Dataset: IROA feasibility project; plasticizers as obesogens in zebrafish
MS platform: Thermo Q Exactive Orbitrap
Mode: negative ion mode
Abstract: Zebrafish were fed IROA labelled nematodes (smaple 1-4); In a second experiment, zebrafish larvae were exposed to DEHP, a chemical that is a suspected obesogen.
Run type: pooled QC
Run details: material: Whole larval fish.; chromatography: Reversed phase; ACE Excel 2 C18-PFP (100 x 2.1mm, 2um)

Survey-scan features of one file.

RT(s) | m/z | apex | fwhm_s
38 | 184.991 | 3.6e6 | 5
38 | 141.002 | 1.2e6 | 4
38 | 94.996 | 7.4e5 | 5
38 | 296.970 | 3.2e5 | 2
38 | 162.984 | 2.5e5 | 4
38 | 147.010 | 1.4e6 | 4
38 | 214.997 | 4.9e5 | 3
38 | 243.013 | 3.2e5 | 3
38 | 398.980 | 2.6e5 | 4
38 | 198.022 | 2.5e5 | 4
38 | 302.976 | 2.5e5 | 4
38 | 146.009 | 2.3e5 | 4
38 | 282.985 | 1.9e5 | 3
38 | 295.027 | 1.6e5 | 3
38 | 267.012 | 1.1e6 | 3
38 | 199.024 | 9.7e5 | 4
38 | 266.011 | 2.3e5 | 3
38 | 258.987 | 1.7e5 | 3
39 | 319.024 | 2.0e5 | 3
39 | 232.986 | 3.9e5 | 3
39 | 561.044 | 1.6e5 | 2
39 | 97.011 | 1.2e7 | 3
39 | 217.013 | 3.0e6 | 3
39 | 269.026 | 2.8e6 | 3
39 | 321.040 | 2.2e6 | 3
39 | 164.999 | 1.3e6 | 3
39 | 425.069 | 1.2e6 | 2
39 | 337.014 | 6.7e5 | 2
39 | 441.042 | 6.4e5 | 2
39 | 389.028 | 5.6e5 | 2
39 | 493.053 | 5.6e5 | 2
39 | 372.053 | 5.5e5 | 2
39 | 476.080 | 5.4e5 | 2
39 | 545.070 | 3.6e5 | 2
39 | 303.051 | 2.8e5 | 3
39 | 492.053 | 2.7e5 | 2
39 | 597.084 | 2.7e5 | 2
39 | 509.028 | 2.2e5 | 2
39 | 457.017 | 2.1e5 | 2
39 | 580.109 | 2.0e5 | 2
39 | 199.037 | 1.8e5 | 2
39 | 336.013 | 1.6e5 | 2
39 | 201.039 | 8.3e6 | 2
39 | 149.026 | 7.0e6 | 3
39 | 305.066 | 3.2e6 | 2
39 | 200.038 | 2.0e6 | 2
39 | 252.051 | 1.8e6 | 2
39 | 357.080 | 1.6e6 | 2
39 | 373.055 | 1.4e6 | 2
39 | 268.026 | 6.6e5 | 3
39 | 285.001 | 6.3e5 | 3
39 | 216.012 | 4.7e5 | 3
39 | 544.065 | 2.3e5 | 2
39 | 388.030 | 1.8e5 | 2
39 | 405.003 | 1.5e5 | 2
39 | 613.055 | 1.5e5 | 2
39 | 253.053 | 5.9e6 | 2
39 | 304.065 | 1.3e6 | 2
39 | 409.093 | 1.1e6 | 2
39 | 148.025 | 1.1e6 | 3
39 | 96.010 | 1.0e6 | 3
39 | 477.081 | 9.3e5 | 2
39 | 356.081 | 7.7e5 | 2
39 | 461.107 | 7.3e5 | 2
39 | 320.038 | 6.7e5 | 3
39 | 408.094 | 6.2e5 | 2
39 | 424.066 | 5.8e5 | 2
39 | 529.095 | 5.0e5 | 2
39 | 460.108 | 4.5e5 | 2
39 | 513.121 | 3.3e5 | 2
39 | 528.092 | 3.2e5 | 2
39 | 440.042 | 2.8e5 | 2
39 | 581.110 | 2.6e5 | 2
39 | 512.119 | 2.4e5 | 2
39 | 633.122 | 1.8e5 | 2
39 | 303.066 | 1.7e5 | 2
39 | 649.095 | 1.7e5 | 2
39 | 596.082 | 1.6e5 | 2
40 | 250.037 | 8.1e5 | 3
40 | 251.037 | 2.5e6 | 3
40 | 301.035 | 1.6e5 | 3
40 | 237.006 | 1.5e5 | 4
40 | 383.006 | 3.1e5 | 4
40 | 185.995 | 1.8e5 | 5
40 | 231.099 | 1.3e6 | 1
40 | 191.000 | 5.6e5 | 4
40 | 287.003 | 4.6e5 | 4
40 | 376.999 | 2.1e5 | 4
41 | 86.983 | 1.6e6 | 1
41 | 280.995 | 8.6e5 | 4
41 | 191.010 | 6.1e5 | 1
41 | 88.980 | 5.3e5 | 1
41 | 241.008 | 4.3e5 | 1
41 | 243.023 | 4.3e5 | 1
41 | 138.997 | 3.9e5 | 1
41 | 206.984 | 2.4e5 | 1
41 | 258.998 | 2.1e5 | 1
41 | 193.007 | 1.9e5 | 1
41 | 256.983 | 1.8e5 | 1
41 | 154.970 | 1.5e5 | 1
